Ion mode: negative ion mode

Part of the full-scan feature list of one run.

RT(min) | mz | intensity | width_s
12.80 | 183.019 | 1.0e1 | 5
12.81 | 100.928 | 3.1e1 | 7
12.81 | 141.859 | 6.3e0 | 7
12.82 | 113.924 | 4.3e0 | 4
12.83 | 249.145 | 5.1e0 | 4
12.85 | 136.880 | 3.2e1 | 2
12.85 | 486.275 | 3.0e1 | 6
12.85 | 314.732 | 1.3e1 | 2
12.86 | 137.006 | 2.9e1 | 6
12.87 | 112.986 | 8.1e0 | 5
12.87 | 326.746 | 7.1e0 | 4
12.89 | 117.924 | 2.4e1 | 3
12.89 | 125.872 | 2.0e1 | 15
12.89 | 101.933 | 6.2e0 | 6
12.90 | 171.834 | 8.1e0 | 3
12.90 | 457.790 | 5.1e0 | 6
12.90 | 135.898 | 9.1e0 | 6
12.90 | 123.898 | 7.1e0 | 5
12.90 | 103.922 | 6.1e0 | 4
12.93 | 199.805 | 2.8e1 | 3
12.94 | 145.929 | 8.1e0 | 7
12.94 | 487.295 | 6.9e0 | 4
12.95 | 197.806 | 5.8e1 | 3
12.95 | 100.932 | 2.6e1 | 4
12.96 | 134.889 | 3.9e1 | 17
12.96 | 173.830 | 9.1e0 | 4
12.96 | 206.972 | 8.9e0 | 11
12.97 | 137.008 | 3.3e1 | 24
12.97 | 184.855 | 7.1e0 | 4
12.97 | 206.819 | 6.1e0 | 7
12.97 | 518.976 | 6.1e0 | 5
12.99 | 270.866 | 7.1e0 | 4
12.99 | 465.327 | 6.3e0 | 4
12.99 | 714.182 | 4.1e0 | 4
13.01 | 263.162 | 5.5e1 | 7
13.01 | 128.925 | 7.1e0 | 5
13.01 | 713.166 | 7.1e0 | 5
13.02 | 311.161 | 2.5e1 | 5
13.02 | 127.872 | 1.3e1 | 5
13.04 | 118.992 | 7.1e0 | 7
13.04 | 102.914 | 6.1e0 | 4
13.05 | 183.015 | 1.1e1 | 15
13.05 | 207.836 | 5.0e0 | 6
13.06 | 163.866 | 1.1e1 | 5
13.07 | 162.980 | 1.0e1 | 7
13.10 | 117.928 | 2.2e1 | 12
13.10 | 405.265 | 1.6e1 | 4
13.10 | 316.732 | 1.6e1 | 4
13.11 | 299.256 | 2.7e1 | 5
13.11 | 487.264 | 1.1e1 | 4
13.11 | 713.169 | 6.1e0 | 4
13.11 | 519.366 | 4.1e0 | 5
13.12 | 264.166 | 1.8e1 | 4
13.12 | 114.941 | 1.1e1 | 6
13.12 | 162.838 | 3.4e1 | 8
13.12 | 164.833 | 1.2e1 | 7
13.12 | 320.723 | 9.2e0 | 4
13.12 | 141.875 | 6.1e0 | 4
13.13 | 277.152 | 5.1e0 | 5
13.14 | 713.169 | 6.1e0 | 4
13.14 | 216.811 | 4.1e0 | 2
13.14 | 157.862 | 4.1e0 | 7
13.15 | 118.931 | 1.0e1 | 3
13.16 | 176.828 | 1.3e1 | 5
13.16 | 153.871 | 7.1e0 | 7
13.18 | 117.922 | 2.0e1 | 4
13.18 | 178.863 | 1.5e1 | 12
13.18 | 162.983 | 9.1e0 | 4
13.18 | 101.940 | 9.1e0 | 4
13.18 | 406.268 | 7.1e0 | 4
13.18 | 164.838 | 9.9e0 | 5
13.18 | 210.821 | 7.1e0 | 9
13.19 | 195.811 | 3.0e1 | 6
13.19 | 318.724 | 9.1e0 | 5
13.20 | 162.836 | 3.6e1 | 3
13.20 | 138.867 | 1.9e1 | 3
13.20 | 125.925 | 9.9e0 | 3
13.20 | 155.868 | 5.1e0 | 3
13.21 | 112.982 | 1.0e1 | 12
13.22 | 206.824 | 9.1e0 | 3
13.23 | 197.805 | 5.0e1 | 5
13.23 | 311.167 | 1.7e1 | 5
13.25 | 293.176 | 1.4e1 | 2
13.25 | 297.718 | 7.1e0 | 5
13.25 | 101.933 | 6.1e0 | 4
13.26 | 117.926 | 1.6e1 | 4
13.26 | 206.968 | 6.1e0 | 9
13.27 | 195.810 | 3.5e1 | 5
13.27 | 164.841 | 1.2e1 | 4
13.28 | 135.897 | 7.1e0 | 7
13.28 | 229.017 | 5.4e0 | 5
13.29 | 162.839 | 2.7e1 | 17
13.29 | 637.138 | 6.3e0 | 3
13.30 | 125.876 | 1.5e1 | 3
13.30 | 125.925 | 7.8e0 | 4
13.31 | 100.929 | 3.9e1 | 5
13.31 | 160.845 | 3.2e1 | 6
13.31 | 128.927 | 7.6e0 | 4
13.32 | 134.892 | 4.1e1 | 7
13.33 | 180.863 | 1.3e1 | 7
13.33 | 159.867 | 1.3e1 | 9
13.33 | 221.838 | 4.9e0 | 9
13.34 | 125.872 | 1.1e1 | 4
13.34 | 309.170 | 1.0e1 | 5
13.34 | 101.938 | 8.1e0 | 4
13.34 | 164.833 | 1.6e1 | 3
13.36 | 325.185 | 1.1e1 | 4
13.37 | 320.726 | 6.1e0 | 4
13.37 | 641.418 | 5.1e0 | 4
13.39 | 112.985 | 1.2e1 | 5
13.40 | 137.008 | 3.2e1 | 7
13.40 | 485.275 | 5.8e1 | 4
13.40 | 128.883 | 4.1e0 | 5
13.41 | 160.841 | 4.3e1 | 10
13.41 | 153.875 | 8.1e0 | 3
13.42 | 216.853 | 9.1e0 | 5
13.43 | 118.906 | 1.1e1 | 4
13.43 | 153.875 | 8.1e0 | 3
13.43 | 162.985 | 6.1e0 | 9
13.43 | 206.975 | 6.1e0 | 5
13.45 | 125.872 | 1.2e1 | 6
13.45 | 134.891 | 4.4e1 | 8
13.45 | 174.829 | 4.4e1 | 57
13.46 | 127.873 | 9.1e0 | 3
13.46 | 145.927 | 4.1e0 | 5
13.47 | 164.834 | 1.7e1 | 8
13.47 | 159.871 | 1.4e1 | 8
13.47 | 206.827 | 8.8e0 | 5
13.47 | 104.927 | 4.7e0 | 5
13.48 | 195.808 | 3.0e1 | 4
13.50 | 138.875 | 1.7e1 | 4
13.50 | 182.855 | 9.1e0 | 4
13.51 | 102.951 | 1.2e1 | 3
13.51 | 110.942 | 4.1e0 | 7
13.52 | 137.008 | 3.1e1 | 14
13.52 | 241.794 | 4.1e0 | 4
13.53 | 182.867 | 1.2e1 | 5
13.53 | 114.937 | 1.0e1 | 8
13.54 | 405.265 | 2.0e1 | 5
13.54 | 293.169 | 9.1e0 | 5
13.54 | 339.190 | 9.1e0 | 6
13.54 | 320.729 | 6.1e0 | 5
13.56 | 197.858 | 1.0e1 | 6
13.56 | 486.284 | 1.8e1 | 6
13.57 | 593.530 | 4.1e0 | 3
13.59 | 316.732 | 1.6e1 | 3
13.59 | 164.836 | 1.0e1 | 3
13.61 | 118.899 | 8.1e0 | 4
13.61 | 108.904 | 6.1e0 | 5
13.61 | 162.982 | 5.1e0 | 4
13.61 | 171.828 | 5.1e0 | 3
13.62 | 162.836 | 2.5e1 | 4
13.62 | 199.851 | 1.6e1 | 5
13.62 | 113.922 | 9.1e0 | 4
13.63 | 134.875 | 2.4e1 | 7
13.64 | 118.926 | 1.4e1 | 8
13.65 | 168.834 | 4.9e1 | 4
13.65 | 134.893 | 4.6e1 | 9
13.66 | 200.857 | 1.5e1 | 8
13.66 | 125.931 | 8.2e0 | 3
13.67 | 174.831 | 4.1e1 | 6
13.67 | 134.889 | 4.2e1 | 4
13.67 | 125.870 | 1.4e1 | 12
13.67 | 101.931 | 1.1e1 | 8
13.67 | 128.926 | 6.1e0 | 7
13.67 | 299.261 | 5.1e0 | 3
13.67 | 120.894 | 5.1e0 | 6
13.67 | 401.822 | 4.1e0 | 4
13.68 | 100.931 | 4.0e1 | 41
13.71 | 485.274 | 4.6e1 | 4
13.71 | 138.872 | 1.7e1 | 3
13.71 | 637.136 | 6.7e0 | 6
13.72 | 137.011 | 2.7e1 | 8
13.72 | 312.731 | 9.1e0 | 4
13.73 | 174.830 | 3.6e1 | 5
13.73 | 102.915 | 5.1e0 | 5
13.74 | 713.174 | 1.4e1 | 5
13.75 | 163.863 | 1.2e1 | 6
13.76 | 138.869 | 1.5e1 | 3
13.77 | 926.214 | 5.1e0 | 5
13.78 | 195.812 | 2.5e1 | 13
13.78 | 199.806 | 1.7e1 | 4
13.78 | 114.931 | 1.2e1 | 8
13.78 | 101.936 | 1.1e1 | 4
13.78 | 173.828 | 6.1e0 | 8
13.79 | 164.834 | 5.1e0 | 6
13.80 | 136.886 | 2.4e1 | 4
13.80 | 140.870 | 5.1e0 | 6
13.80 | 209.822 | 4.1e0 | 4
13.81 | 316.734 | 1.6e1 | 6
13.81 | 451.330 | 8.1e0 | 8
13.81 | 171.839 | 4.2e0 | 5
13.82 | 199.800 | 2.0e1 | 3
13.82 | 128.923 | 7.1e0 | 4
13.83 | 102.939 | 1.3e1 | 4
13.83 | 114.936 | 1.2e1 | 4
13.83 | 113.931 | 4.8e0 | 4
13.83 | 656.431 | 4.1e0 | 5
13.84 | 176.824 | 1.2e1 | 5
13.85 | 160.842 | 2.3e1 | 17
13.85 | 606.262 | 5.1e0 | 5
13.86 | 125.934 | 9.3e0 | 5
13.86 | 119.909 | 6.1e0 | 4
13.87 | 101.929 | 8.1e0 | 4
13.88 | 138.870 | 1.9e1 | 3
13.89 | 467.284 | 1.3e1 | 5
13.89 | 183.010 | 9.1e0 | 3
13.89 | 125.868 | 7.6e0 | 4
13.90 | 405.263 | 2.6e1 | 4
13.90 | 184.860 | 8.1e0 | 6
13.90 | 518.955 | 6.1e0 | 4
13.91 | 162.978 | 8.0e0 | 4
13.91 | 173.836 | 7.3e0 | 4
13.92 | 925.237 | 8.1e0 | 7
13.93 | 485.279 | 4.8e1 | 37
13.93 | 117.927 | 3.1e1 | 16
13.93 | 118.923 | 1.1e1 | 7
13.93 | 140.865 | 7.9e0 | 10
13.93 | 535.413 | 6.1e0 | 4
13.94 | 210.821 | 7.1e0 | 5
13.94 | 330.750 | 6.2e0 | 4
13.94 | 229.020 | 4.1e0 | 5
13.95 | 509.354 | 4.1e0 | 4
13.97 | 119.906 | 6.1e0 | 6
13.98 | 114.939 | 1.4e1 | 4
13.98 | 159.874 | 1.1e1 | 4
13.98 | 328.748 | 9.1e0 | 4
13.99 | 162.841 | 1.9e1 | 8
13.99 | 353.199 | 1.2e1 | 7
13.99 | 714.183 | 5.1e0 | 3
14.00 | 180.866 | 1.4e1 | 7
14.00 | 125.929 | 1.0e1 | 9
14.00 | 234.814 | 6.1e0 | 3
14.00 | 112.985 | 1.3e1 | 10
14.01 | 160.840 | 2.4e1 | 8
14.01 | 138.874 | 1.8e1 | 3
14.01 | 631.554 | 5.1e0 | 6
14.02 | 467.333 | 1.1e1 | 3
14.02 | 492.115 | 7.7e0 | 5
14.02 | 487.286 | 5.1e0 | 9
14.04 | 137.007 | 2.1e1 | 10
14.05 | 200.851 | 1.1e1 | 6
14.06 | 200.858 | 1.0e1 | 3
14.06 | 140.870 | 7.1e0 | 6
14.07 | 325.181 | 2.4e1 | 3
14.08 | 328.751 | 8.1e0 | 4
14.08 | 127.868 | 7.3e0 | 7
14.08 | 321.224 | 7.1e0 | 4
14.09 | 318.719 | 1.2e1 | 4
14.09 | 140.866 | 9.1e0 | 5
14.11 | 113.932 | 6.8e0 | 6
14.11 | 136.871 | 2.4e1 | 8
14.16 | 325.189 | 2.1e1 | 6
14.16 | 713.155 | 9.1e0 | 4
14.16 | 406.267 | 1.3e1 | 7
14.16 | 669.534 | 1.2e1 | 5
14.17 | 134.889 | 4.2e1 | 3
14.17 | 263.166 | 3.4e1 | 15
14.17 | 486.291 | 1.0e1 | 4
14.17 | 164.836 | 7.1e0 | 6
14.18 | 114.933 | 8.1e0 | 3
14.19 | 199.801 | 9.1e0 | 5
14.19 | 492.102 | 7.1e0 | 5
14.19 | 264.161 | 5.3e0 | 3
14.19 | 803.488 | 4.1e0 | 5
14.22 | 713.168 | 7.1e0 | 3
14.23 | 125.925 | 1.2e1 | 3
14.24 | 199.851 | 3.1e1 | 10
14.25 | 174.829 | 4.0e1 | 9
14.25 | 195.812 | 2.2e1 | 4
14.25 | 102.934 | 1.5e1 | 10
14.25 | 140.868 | 7.1e0 | 3
14.26 | 102.945 | 1.1e1 | 5
14.27 | 263.166 | 3.1e1 | 5
14.27 | 206.819 | 6.1e0 | 4
14.27 | 486.290 | 1.4e1 | 4
14.27 | 494.100 | 9.1e0 | 3
14.28 | 162.845 | 1.6e1 | 6
14.28 | 683.482 | 1.3e1 | 3
14.28 | 406.262 | 1.3e1 | 4
14.29 | 136.872 | 2.6e1 | 2
14.30 | 114.934 | 1.4e1 | 5
14.31 | 325.185 | 2.7e1 | 6
14.31 | 112.984 | 1.3e1 | 8
14.31 | 101.930 | 1.2e1 | 10
14.32 | 160.843 | 1.7e1 | 9
14.33 | 136.892 | 2.9e1 | 5
14.33 | 118.910 | 1.3e1 | 3
14.33 | 178.863 | 1.5e1 | 4
14.33 | 113.929 | 1.3e1 | 9
14.36 | 117.925 | 3.5e1 | 14
14.36 | 138.872 | 1.7e1 | 14
14.36 | 162.837 | 1.7e1 | 7
14.37 | 293.176 | 1.3e1 | 12
14.39 | 137.009 | 2.7e1 | 19
14.39 | 901.680 | 1.0e1 | 2
14.40 | 485.279 | 3.9e1 | 3
14.40 | 325.178 | 2.8e1 | 5
14.40 | 200.859 | 1.7e1 | 5
14.40 | 779.474 | 7.1e0 | 6
14.40 | 794.431 | 4.1e0 | 4
14.41 | 669.507 | 1.6e1 | 5
14.42 | 199.848 | 2.3e1 | 6
14.43 | 128.925 | 7.1e0 | 6
14.44 | 195.807 | 2.0e1 | 8
14.44 | 325.183 | 2.7e1 | 3
14.44 | 353.210 | 1.0e1 | 4
14.45 | 770.468 | 5.1e0 | 5
14.46 | 174.829 | 4.4e1 | 14
14.46 | 117.928 | 3.0e1 | 6
14.46 | 465.334 | 1.5e1 | 6
14.46 | 176.830 | 1.4e1 | 6
14.46 | 161.869 | 1.3e1 | 6
14.47 | 208.818 | 1.4e1 | 4
14.48 | 210.824 | 1.3e1 | 7
14.49 | 405.265 | 5.8e1 | 6
14.49 | 711.468 | 1.2e1 | 4
14.49 | 264.169 | 5.2e0 | 4
14.50 | 325.187 | 2.7e1 | 6
14.51 | 197.807 | 2.5e1 | 14
14.51 | 180.864 | 1.4e1 | 4
14.51 | 308.746 | 1.1e1 | 5
14.51 | 683.504 | 9.1e0 | 3
14.52 | 102.936 | 1.5e1 | 10
14.52 | 125.925 | 1.3e1 | 7
14.53 | 199.847 | 2.2e1 | 7
14.53 | 144.923 | 9.1e0 | 6
14.54 | 113.921 | 1.1e1 | 4
14.55 | 171.840 | 8.1e0 | 5
14.56 | 117.925 | 3.2e1 | 9
14.57 | 136.879 | 3.1e1 | 5
14.58 | 653.402 | 2.1e1 | 7
14.58 | 299.251 | 1.2e1 | 6
14.58 | 138.876 | 1.0e1 | 6
14.59 | 331.113 | 8.1e0 | 3
14.60 | 101.928 | 1.2e1 | 7
14.60 | 329.119 | 5.1e0 | 4
14.60 | 180.858 | 1.8e1 | 7
14.60 | 654.399 | 6.1e0 | 4
14.61 | 669.472 | 1.7e1 | 3
14.61 | 698.508 | 6.1e0 | 4
14.62 | 137.005 | 1.8e1 | 6
14.62 | 691.395 | 1.3e1 | 4
14.62 | 437.334 | 9.1e0 | 5
14.62 | 227.198 | 7.1e0 | 5
14.63 | 713.166 | 7.1e0 | 4
14.65 | 263.164 | 4.1e1 | 29
14.65 | 113.926 | 1.4e1 | 4
14.65 | 174.827 | 3.9e1 | 9
14.65 | 406.271 | 1.5e1 | 5
14.66 | 197.804 | 1.5e1 | 9
14.67 | 102.940 | 1.4e1 | 5
14.68 | 134.893 | 5.4e1 | 21
14.70 | 118.897 | 1.1e1 | 3
14.72 | 197.861 | 6.1e0 | 3
14.74 | 465.333 | 1.9e1 | 4
14.74 | 901.679 | 1.5e1 | 5
14.74 | 492.100 | 1.1e1 | 5
14.75 | 293.178 | 2.1e1 | 8
14.75 | 697.488 | 1.6e1 | 5
14.75 | 137.005 | 1.4e1 | 3
14.75 | 888.692 | 7.1e0 | 4
14.75 | 123.898 | 7.1e0 | 4
14.76 | 136.889 | 2.8e1 | 3
14.76 | 409.252 | 1.7e1 | 6
14.76 | 162.846 | 1.3e1 | 4
14.76 | 318.735 | 1.0e1 | 3
14.76 | 325.182 | 3.0e1 | 11
14.76 | 667.492 | 1.0e1 | 4
14.76 | 902.694 | 6.1e0 | 4
14.77 | 310.736 | 7.1e0 | 2
14.78 | 118.913 | 1.7e1 | 4
14.79 | 102.949 | 8.7e0 | 5
14.80 | 670.513 | 1.5e1 | 10
14.80 | 178.863 | 1.4e1 | 2
14.80 | 513.318 | 5.1e0 | 4
14.81 | 199.849 | 3.3e1 | 15
14.81 | 481.328 | 1.6e1 | 4
14.81 | 101.930 | 1.5e1 | 10
14.81 | 138.874 | 1.4e1 | 2
14.81 | 241.796 | 6.1e0 | 4
14.82 | 125.929 | 2.0e1 | 3
14.82 | 208.827 | 1.9e1 | 7
14.82 | 216.856 | 1.2e1 | 7
14.82 | 162.837 | 1.2e1 | 5
14.82 | 159.870 | 8.1e0 | 5
14.82 | 714.468 | 1.6e1 | 4
14.82 | 715.500 | 5.1e0 | 5
14.84 | 161.873 | 9.1e0 | 5
14.85 | 183.854 | 1.1e1 | 5
14.86 | 263.163 | 4.2e1 | 16
14.86 | 887.687 | 1.9e1 | 3
14.86 | 137.004 | 1.2e1 | 4
14.87 | 112.983 | 2.4e1 | 12
14.87 | 197.807 | 1.9e1 | 7
14.87 | 200.851 | 2.6e1 | 8
14.87 | 903.709 | 1.1e1 | 4
14.87 | 176.831 | 9.7e0 | 5
14.87 | 163.864 | 9.5e0 | 5
14.87 | 713.148 | 8.5e0 | 5
